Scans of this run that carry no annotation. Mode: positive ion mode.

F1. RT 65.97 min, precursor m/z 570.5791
181.131	172
382.199	226
423.518	999
437.422	417
493.677	206
528.419	258
534.772	564
552.690	469
553.387	241
554.509	591

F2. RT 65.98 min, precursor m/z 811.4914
184.003	999
630.735	167
631.748	912
648.656	73
649.782	284
751.682	122
752.657	578
753.626	112
768.734	291
793.765	110

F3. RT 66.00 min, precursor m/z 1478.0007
601.536	308
602.518	327
603.528	153
874.545	249
875.508	788
876.488	999
877.510	493
878.522	209
901.587	150
902.527	195

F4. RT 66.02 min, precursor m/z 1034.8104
408.203	48
430.426	45
627.566	999
628.592	49
973.913	51
1016.060	66

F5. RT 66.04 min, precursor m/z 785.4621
184.110	510
342.068	156
529.284	319
544.453	400
607.551	252
683.814	576
725.478	425
726.644	999
743.077	534
768.522	417

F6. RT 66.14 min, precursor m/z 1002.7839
319.205	267
759.792	411
937.890	283
942.688	456
959.070	421
967.572	268
971.024	345
975.652	443
984.142	999
985.112	774

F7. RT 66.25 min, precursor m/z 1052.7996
526.488	77
748.837	68
766.662	220
868.970	67
869.893	167
993.742	999
994.708	52
1017.227	97
1034.695	171
1035.461	145

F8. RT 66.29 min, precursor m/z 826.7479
257.171	104
311.272	61
329.165	689
507.506	999
663.685	142
763.702	826
767.675	64
781.870	153
808.819	178
809.796	166

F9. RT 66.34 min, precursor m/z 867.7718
304.281	46
601.873	53
603.513	39
687.667	146
689.904	69
705.765	85
782.554	56
783.741	41
849.906	174
867.781	999

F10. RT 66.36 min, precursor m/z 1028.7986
443.202	268
773.540	303
853.116	279
970.087	574
971.912	274
972.765	422
999.011	527
1001.031	297
1009.955	999
1010.807	612

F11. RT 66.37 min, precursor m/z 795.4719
299.164	55
603.822	54
615.691	999
616.694	71
617.839	89
633.673	249
723.525	42
765.083	41
777.736	140

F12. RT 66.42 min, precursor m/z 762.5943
183.989	999
184.962	67

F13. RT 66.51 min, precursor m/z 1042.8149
310.310	200
385.273	138
560.576	732
578.586	44
640.542	51
658.553	999

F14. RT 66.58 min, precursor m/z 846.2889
149.045	530
167.055	140
184.073	437
221.084	999
225.043	798
239.095	510
281.051	298
295.103	297
299.061	417
369.121	102

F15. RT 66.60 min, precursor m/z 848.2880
149.045	610
167.055	202
221.084	999
222.084	286
223.081	209
225.043	766
239.094	461
281.051	269
295.102	210
299.061	323

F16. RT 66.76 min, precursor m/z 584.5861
206.085	234
475.658	301
502.536	345
511.608	232
529.339	248
543.315	213
549.694	311
567.053	468
567.707	255
568.587	999

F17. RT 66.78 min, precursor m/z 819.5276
519.593	999
547.295	519
551.503	372
635.515	462
722.774	691
730.829	397
735.622	395
747.848	542
801.609	983
803.577	567

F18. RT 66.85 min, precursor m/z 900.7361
604.063	264
625.918	359
626.703	999
627.734	791
762.517	246
841.875	232
872.304	425
873.214	404
881.986	264
882.863	226

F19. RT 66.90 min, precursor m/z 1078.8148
428.422	256
550.479	224
774.654	243
792.742	559
1019.680	404
1021.164	370
1041.996	273
1042.911	296
1044.171	463
1060.786	999

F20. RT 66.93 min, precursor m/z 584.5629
171.103	266
348.192	95
359.341	101
451.536	999
454.315	105
524.334	88
548.713	97
557.775	90
566.622	425
567.544	338

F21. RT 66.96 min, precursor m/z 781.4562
264.270	411
265.277	271
383.378	243
480.578	350
599.753	287
601.721	999
683.707	313
703.584	286
722.569	400
773.715	256

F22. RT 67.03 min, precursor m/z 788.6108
183.973	999
264.267	218
487.525	68
488.684	183
503.203	76
504.262	74
516.618	165
770.805	401
771.745	118
779.637	82

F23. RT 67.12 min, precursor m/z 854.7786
278.957	343
463.194	388
539.206	321
793.995	595
795.650	393
798.591	342
810.580	652
824.415	361
836.412	317
837.323	999

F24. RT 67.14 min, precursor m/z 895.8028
278.905	184
498.415	187
611.680	160
617.560	229
712.658	168
737.357	173
836.771	999
851.953	236
877.968	476
890.725	185

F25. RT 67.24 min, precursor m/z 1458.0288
579.310	293
852.656	349
853.484	999
854.548	776
855.484	282
878.594	424
879.627	715
880.625	581
881.620	281
1439.534	253

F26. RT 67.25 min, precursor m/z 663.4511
383.140	135
439.203	535
495.265	999
551.328	109

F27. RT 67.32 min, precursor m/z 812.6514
120.966	90
184.073	999
185.077	147
207.998	468
605.549	102
627.532	47

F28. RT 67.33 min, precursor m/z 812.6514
184.119	227
627.690	329
631.677	348
632.689	999
650.610	612
714.536	302
725.650	270
753.680	225
794.753	635
795.727	309

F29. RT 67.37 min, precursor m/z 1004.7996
641.545	286
651.641	272
725.283	392
748.837	338
820.823	550
944.641	838
967.978	373
986.276	803
987.094	999
987.865	382

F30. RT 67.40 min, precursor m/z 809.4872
339.977	121
417.409	435
435.411	999
792.327	315

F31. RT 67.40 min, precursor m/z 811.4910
184.010	153
339.978	167
341.950	153
417.441	429
418.395	238
419.392	283
435.463	999
436.466	569
437.423	882
794.372	844

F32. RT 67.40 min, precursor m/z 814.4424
120.966	177
164.008	199
184.073	671
207.998	53
423.382	61
651.540	151
673.514	578
733.021	43
771.485	48
814.444	999

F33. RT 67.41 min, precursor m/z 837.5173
107.877	57
184.073	999
196.814	59
340.968	55
495.013	59
643.011	67
708.019	66
761.509	115
773.540	416
833.121	56

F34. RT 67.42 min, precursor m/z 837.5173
184.029	185
653.548	999
761.652	292
779.400	397
780.788	113
791.659	844
795.811	227
820.161	184
820.898	270
821.650	152

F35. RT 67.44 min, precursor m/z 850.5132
576.494	721
598.356	228
667.447	216
696.953	230
730.874	295
766.962	260
804.978	189
812.961	268
832.394	999
841.878	424

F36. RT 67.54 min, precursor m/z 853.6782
293.923	215
388.378	242
570.958	266
599.537	284
697.580	202
809.754	367
811.949	382
826.887	458
834.893	999
836.120	346

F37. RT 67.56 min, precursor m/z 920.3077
149.045	719
167.055	191
209.011	87
221.084	930
225.043	999
239.094	467
281.051	329
285.009	91
299.061	446
355.069	77

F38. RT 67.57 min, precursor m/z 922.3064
149.045	656
167.055	183
221.084	999
222.084	201
223.080	186
225.043	835
239.094	423
281.050	261
295.102	214
299.061	319

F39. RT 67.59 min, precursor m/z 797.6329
197.034	999
198.140	333
545.575	206
635.821	291
715.655	353
741.690	177
754.988	138
755.843	195
765.691	389
779.944	399

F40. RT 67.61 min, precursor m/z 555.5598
360.253	121
401.283	101
416.355	166
457.435	275
483.574	519
497.331	129
499.340	390
500.439	82
537.806	148
555.555	999

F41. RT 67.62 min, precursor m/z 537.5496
223.172	67
250.309	72
365.414	66
445.462	148
463.471	279
481.336	269
482.540	546
483.581	999
519.661	208
537.548	741

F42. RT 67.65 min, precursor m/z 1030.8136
455.341	211
561.654	209
761.569	209
766.630	317
792.499	237
952.559	254
969.917	680
970.889	966
973.905	214
1012.129	999

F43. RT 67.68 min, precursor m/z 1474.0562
135.118	59
256.959	147
274.969	999
278.941	114
575.504	119
576.501	89
604.539	61
1268.543	56
1297.224	112
1403.275	44

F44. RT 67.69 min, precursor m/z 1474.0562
849.530	816
850.492	718
871.468	736
872.521	770
873.605	399
877.654	457
897.455	361
898.521	392
899.527	979
900.487	999

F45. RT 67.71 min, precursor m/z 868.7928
616.860	326
628.408	349
700.734	338
783.670	286
825.734	337
846.851	290
850.178	420
851.026	999
851.979	320
866.560	288

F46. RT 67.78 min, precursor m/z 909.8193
318.363	118
422.358	145
597.465	191
761.810	129
811.817	282
825.595	122
891.020	295
892.023	999
892.934	268
894.525	116

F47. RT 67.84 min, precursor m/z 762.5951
183.955	999
184.996	79
744.639	49

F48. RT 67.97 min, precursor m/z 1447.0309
597.477	194
598.501	233
849.408	341
850.573	332
851.516	175
871.577	999
872.490	608
898.474	253
1428.416	311
1429.145	171

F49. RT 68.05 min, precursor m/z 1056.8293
727.668	302
728.355	429
792.599	384
873.878	260
996.984	220
997.875	448
1011.853	295
1021.029	266
1038.395	308
1039.132	999

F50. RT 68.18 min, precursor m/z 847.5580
339.378	291
367.386	529
381.444	266
423.444	999
580.541	246
595.436	288
635.589	457
649.847	315
828.785	583
829.753	471

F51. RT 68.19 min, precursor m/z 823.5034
95.086	523
97.101	364
111.116	375
123.117	319
128.967	286
175.842	288
331.383	269
340.004	999
464.422	341
686.610	285

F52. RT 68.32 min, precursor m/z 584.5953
157.992	129
216.102	134
220.088	999
239.113	123
277.147	118
337.181	121
376.282	125
382.074	130
432.452	315
582.930	118

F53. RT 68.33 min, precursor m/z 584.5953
191.947	225
458.512	308
468.093	215
489.258	228
524.764	257
528.363	277
539.466	207
554.399	301
566.284	999
567.443	406

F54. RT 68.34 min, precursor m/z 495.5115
243.159	178
271.252	248
327.385	229
341.388	207
355.321	188
369.387	233
383.421	252
397.474	202
425.460	180
439.316	999

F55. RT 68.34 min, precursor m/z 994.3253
149.045	764
167.055	200
209.011	89
221.084	977
225.043	999
227.022	67
239.095	499
281.051	350
285.009	95
299.061	495

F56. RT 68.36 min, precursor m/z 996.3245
149.045	682
167.055	200
221.084	999
222.084	198
225.043	847
226.043	172
239.095	508
281.051	240
295.103	187
299.061	405

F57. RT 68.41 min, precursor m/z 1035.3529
465.533	213
621.628	260
627.660	999
901.833	225
974.739	282
977.135	322
991.910	193
1001.936	299
1017.106	604
1018.042	654

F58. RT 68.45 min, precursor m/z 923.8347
641.315	523
649.693	999
650.577	554
861.909	576
864.771	900
865.783	625
879.802	551
887.812	562
905.985	887
906.834	531

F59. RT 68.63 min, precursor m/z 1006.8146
264.333	540
478.535	243
586.832	274
587.684	312
768.860	289
969.872	362
970.891	307
986.110	248
988.207	999
989.274	599

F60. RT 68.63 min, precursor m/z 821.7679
167.979	483
184.073	999
187.851	317
309.099	308
542.906	321
567.445	453
586.625	312
621.860	299
687.494	417
785.700	488

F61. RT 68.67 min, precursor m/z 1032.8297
264.274	732
265.313	365
612.674	444
613.670	999
614.667	307
615.706	210
631.695	173
768.620	163
972.843	368
1015.128	246

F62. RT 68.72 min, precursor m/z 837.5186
339.939	123
340.960	42
445.547	131
446.477	457
463.476	317
464.455	999
653.580	73
791.594	45
820.589	74
821.545	266

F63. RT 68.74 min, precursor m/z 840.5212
342.141	237
446.717	415
447.537	252
463.528	257
655.758	857
781.602	288
782.647	311
793.641	266
822.035	256
823.385	999

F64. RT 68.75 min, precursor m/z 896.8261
453.338	242
601.645	211
625.638	284
643.294	250
645.579	215
811.804	285
812.673	215
836.917	205
879.236	999
880.164	383

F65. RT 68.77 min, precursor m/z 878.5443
541.431	262
595.602	599
597.568	472
599.509	501
604.648	999
624.125	236
694.055	237
822.031	230
859.789	737
860.654	496

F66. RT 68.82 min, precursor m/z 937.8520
783.379	197
849.797	193
862.367	190
892.421	295
901.118	219
909.183	999
918.950	406
919.953	751
920.986	609
924.009	255

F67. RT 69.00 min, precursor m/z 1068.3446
221.165	179
281.111	341
295.123	544
296.189	275
369.133	999
370.150	281
444.174	97
1009.150	88
1051.112	205
1052.113	365

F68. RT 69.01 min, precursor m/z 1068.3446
221.002	228
281.033	278
282.118	63
295.078	747
369.059	999
443.253	67
1006.247	151
1008.853	74
1022.213	75
1050.267	410

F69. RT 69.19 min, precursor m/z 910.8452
95.085	319
199.169	347
283.018	695
297.280	319
451.443	381
479.480	999
507.509	393
656.370	431
701.043	334
850.878	876

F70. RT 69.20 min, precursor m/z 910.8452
650.572	312
655.594	688
786.483	333
812.645	419
852.037	327
870.321	527
882.984	414
892.473	999
893.128	820
893.883	579

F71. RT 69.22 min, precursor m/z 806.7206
551.141	32
614.444	34
620.930	29
626.626	31
644.862	30
705.710	46
706.594	33
749.134	33
789.067	109
806.723	999

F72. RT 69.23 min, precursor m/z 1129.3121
281.031	275
355.064	639
355.980	294
429.130	999
430.149	511
431.095	420
1070.843	430
1071.792	640
1112.208	277
1113.194	505

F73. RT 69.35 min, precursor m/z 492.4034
246.196	170
317.285	177
320.684	401
375.177	251
393.175	490
404.214	394
437.249	164
474.511	398
475.414	305
483.210	999

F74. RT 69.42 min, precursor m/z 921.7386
311.197	483
479.347	381
576.597	946
625.692	473
808.544	387
836.560	459
838.050	422
862.730	372
903.346	459
904.034	999

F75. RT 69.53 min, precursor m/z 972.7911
954.015	999

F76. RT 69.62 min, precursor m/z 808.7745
109.101	41
121.101	47
146.981	54
184.073	999
185.076	46
264.268	107
536.473	47
537.484	49
625.512	58

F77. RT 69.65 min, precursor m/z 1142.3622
281.065	687
295.036	835
369.105	999
958.780	154
1082.178	309
1083.205	120
1085.933	144
1100.158	380
1124.073	406
1125.157	210

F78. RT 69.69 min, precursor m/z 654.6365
342.031	88
362.238	74
483.299	67
567.398	63
572.650	105
599.347	161
619.881	123
637.800	64
638.492	94
654.628	999

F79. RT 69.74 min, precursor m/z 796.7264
496.459	362
497.527	304
522.595	510
523.471	723
524.525	999
525.494	974
550.537	478
551.538	768
616.649	415
796.720	591

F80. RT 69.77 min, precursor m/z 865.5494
340.068	84
473.483	530
491.494	999
847.780	65
848.589	135

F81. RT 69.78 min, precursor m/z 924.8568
597.487	246
599.577	57
621.521	999
622.528	114
645.537	244
669.519	487
670.691	41
907.021	43
907.968	116

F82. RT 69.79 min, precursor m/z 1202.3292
281.063	549
341.003	393
342.079	174
355.052	788
356.060	350
429.076	999
430.075	526
503.094	664
504.180	466
1186.339	195

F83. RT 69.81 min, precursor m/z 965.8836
656.638	246
657.603	220
832.730	147
852.412	180
878.118	496
907.464	196
930.926	171
937.103	808
937.933	329
948.031	999

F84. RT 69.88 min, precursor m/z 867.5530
339.970	67
341.096	112
341.987	107
473.510	669
475.458	731
491.489	999
492.471	529
782.590	996
849.092	127
850.182	729

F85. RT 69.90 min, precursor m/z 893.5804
229.053	208
625.726	231
651.187	190
700.914	216
767.644	211
850.406	207
858.363	189
874.985	999
875.913	245
876.994	205

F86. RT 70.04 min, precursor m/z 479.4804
387.456	48
405.419	170
425.418	999

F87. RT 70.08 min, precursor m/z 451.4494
283.273	43
377.398	120
379.316	105
397.420	999
433.395	146
434.470	42

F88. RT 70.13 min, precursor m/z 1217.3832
369.272	450
607.779	347
1085.777	474
1130.174	704
1135.052	999
1160.164	368
1160.963	384
1191.335	350
1208.837	473
1210.073	401

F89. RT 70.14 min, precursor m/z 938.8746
631.549	411
656.509	539
658.456	283
683.401	532
684.527	674
777.881	256
856.841	236
878.627	291
920.842	999
921.809	277

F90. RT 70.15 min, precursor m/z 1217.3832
582.488	290
945.052	394
1130.766	316
1157.079	314
1169.106	446
1173.407	319
1181.999	311
1183.244	301
1199.160	801
1200.291	999

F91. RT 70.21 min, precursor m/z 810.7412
537.515	225
538.532	304
539.535	255
550.738	100
551.575	168
630.698	999
632.719	88
648.728	415
751.593	286
793.707	144

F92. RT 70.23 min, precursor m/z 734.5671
183.979	999

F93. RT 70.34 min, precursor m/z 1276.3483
324.840	326
342.251	311
821.700	296
1007.179	277
1144.702	303
1217.222	674
1218.097	693
1241.558	344
1259.473	999
1260.439	532

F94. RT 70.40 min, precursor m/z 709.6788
664.403	999
691.592	92
692.602	110

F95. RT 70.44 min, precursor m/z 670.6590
255.126	292
256.182	446
451.407	285
452.427	624
453.439	999
467.461	267
480.508	431
481.510	584
652.564	361
653.609	386

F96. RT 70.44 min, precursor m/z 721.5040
95.085	49
123.118	40
184.073	999
185.077	88
580.536	57

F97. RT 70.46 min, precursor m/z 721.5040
423.396	166
451.496	122
580.651	502
581.757	108
606.490	153
661.388	197
663.592	155
685.584	168
703.632	999
704.505	407

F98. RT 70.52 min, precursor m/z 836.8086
184.104	470
373.248	790
465.440	587
537.503	616
552.308	999
651.706	478
739.777	439
793.362	735
807.462	984
818.900	878

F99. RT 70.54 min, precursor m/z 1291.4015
295.156	455
369.363	140
664.617	143
738.506	127
963.755	131
1004.871	163
1150.215	150
1178.254	328
1274.169	999
1274.886	132

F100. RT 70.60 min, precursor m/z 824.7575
524.525	457
525.502	461
550.517	759
551.514	999
552.521	586
553.536	710
578.540	205
579.545	350
807.793	309
824.746	213

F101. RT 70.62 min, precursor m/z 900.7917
577.566	270
578.581	807
579.559	777
600.567	108
601.616	141
616.644	67
626.581	110
627.575	144
882.860	105
883.801	999

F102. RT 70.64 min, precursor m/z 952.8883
625.588	204
649.578	999
669.589	495
812.433	114
817.651	91
875.721	102
911.411	97
934.230	211
935.012	329
935.808	333

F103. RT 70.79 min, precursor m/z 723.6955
364.245	247
599.482	368
625.778	268
664.291	181
665.579	149
678.731	213
681.508	497
705.561	689
706.527	999
707.432	340

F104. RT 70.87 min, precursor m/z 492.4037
227.142	172
305.213	160
325.185	304
373.424	88
422.352	140
435.311	224
437.673	999
446.222	579
472.188	713
473.770	268

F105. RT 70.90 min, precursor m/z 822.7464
521.462	233
523.530	136
549.558	918
551.486	999
577.514	168
681.669	112
774.793	92
791.337	86
804.656	96
805.857	243

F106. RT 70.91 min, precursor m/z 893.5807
519.620	999
520.413	158
585.655	147
611.881	124
623.613	147
624.659	188
808.818	163
833.551	155
848.773	136
857.059	331

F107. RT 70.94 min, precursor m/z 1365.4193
742.832	388
1174.241	373
1197.807	381
1239.820	434
1306.392	856
1308.581	481
1309.463	693
1330.512	495
1347.404	999
1348.096	808

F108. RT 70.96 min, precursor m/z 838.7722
538.793	741
551.686	999
565.608	465
579.660	988
583.582	365
615.943	346
658.763	568
676.782	511
791.444	393
820.964	457

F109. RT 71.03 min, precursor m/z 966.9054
415.282	318
684.461	784
709.499	485
710.364	692
712.588	239
879.381	346
882.915	254
906.734	363
948.059	569
948.986	999

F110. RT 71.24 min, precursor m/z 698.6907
283.297	553
285.293	364
311.271	445
424.465	482
425.466	461
452.445	767
453.551	834
680.737	790
681.676	921
682.757	999

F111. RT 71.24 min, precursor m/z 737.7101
124.998	43
184.073	999
185.077	370
186.077	245
723.922	41

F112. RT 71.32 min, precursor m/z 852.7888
551.555	223
552.535	629
553.514	638
577.550	193
578.565	799
579.530	999
580.507	44
835.825	195
852.788	72

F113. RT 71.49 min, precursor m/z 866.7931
490.666	301
538.723	326
566.690	348
585.508	415
593.639	999
683.661	365
840.036	338
848.421	406
849.269	663
849.935	394

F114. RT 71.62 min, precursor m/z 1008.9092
451.470	260
479.462	494
507.500	439
539.359	340
567.585	316
819.762	259
833.862	265
926.790	237
991.005	999
992.010	438

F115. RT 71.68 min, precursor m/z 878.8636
576.594	251
577.508	557
578.569	666
579.527	999
580.596	365
581.631	480
604.609	495
605.622	538
607.588	244
861.859	343

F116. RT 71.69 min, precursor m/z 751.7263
361.337	224
364.254	438
389.298	150
392.293	999
611.637	113
692.799	67
709.758	73
733.998	54
734.647	302
735.554	58

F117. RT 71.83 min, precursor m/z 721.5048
347.253	208
351.407	417
380.415	301
436.419	170
580.663	294
661.658	290
662.441	171
703.673	656
704.643	569
705.410	999

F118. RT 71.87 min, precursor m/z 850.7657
594.390	16
691.287	9
715.843	10
793.817	10
813.664	12
824.976	9
831.931	11
833.111	30
833.815	9
850.758	999

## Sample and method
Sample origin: Mus musculus
MS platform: LTQ Orbitrap Velos
Strain: C57BL/6J
Time: 1 days
Method: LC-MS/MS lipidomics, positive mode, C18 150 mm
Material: brain cortex
Treatment: wild-type West Nile virus
Extract: MPLEx chloroform/methanol, lipid phase
Title: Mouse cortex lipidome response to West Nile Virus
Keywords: omics, lipidomics, WNV
Accession: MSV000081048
